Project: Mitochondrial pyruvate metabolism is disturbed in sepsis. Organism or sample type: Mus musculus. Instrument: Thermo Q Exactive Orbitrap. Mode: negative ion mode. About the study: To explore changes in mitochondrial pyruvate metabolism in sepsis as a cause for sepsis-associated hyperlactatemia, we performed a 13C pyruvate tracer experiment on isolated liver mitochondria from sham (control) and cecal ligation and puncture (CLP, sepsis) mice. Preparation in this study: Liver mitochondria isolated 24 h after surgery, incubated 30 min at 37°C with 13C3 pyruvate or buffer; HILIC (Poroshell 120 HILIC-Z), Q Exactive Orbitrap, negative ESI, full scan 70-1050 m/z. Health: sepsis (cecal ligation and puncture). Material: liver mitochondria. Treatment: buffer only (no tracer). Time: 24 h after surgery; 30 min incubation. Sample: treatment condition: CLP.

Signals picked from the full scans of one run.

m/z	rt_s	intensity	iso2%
183.027	845	4.9e5	-
129.019	845	7.2e6	-
202.108	846	9.2e6	-
254.103	846	2.3e6	-
215.184	846	8.7e5	-
174.041	847	5.2e5	-
163.025	847	8.5e5	-
145.014	848	1.3e7	-
169.012	849	9.9e5	-
101.024	851	1.3e7	-
202.108	851	1.2e7	-
189.060	851	1.7e6	-
127.001	852	1.5e6	-
185.043	852	4.9e5	-
170.046	854	4.6e5	-
172.958	856	3.1e6	-
341.243	856	1.4e6	-
129.092	856	9.5e5	-
186.973	856	8.9e5	-
154.947	856	7.1e5	-
256.118	857	8.2e5	-
161.046	858	9.5e6	-
131.035	858	7.1e6	-
588.075	858	8.3e5	-
131.071	858	1.4e6	-
149.009	858	9.0e5	-
210.113	858	6.3e5	-
270.134	859	6.5e5	-
182.118	859	5.4e5	-
85.066	860	4.6e5	-
279.098	861	6.0e5	-
135.030	861	5.9e5	-
96.960	862	7.7e6	-
286.165	862	7.2e5	-
147.030	864	9.3e6	-
260.149	864	5.7e5	-
118.999	865	1.3e6	-
142.020	865	9.0e5	-
200.949	866	4.9e5	-
166.996	866	2.7e6	-
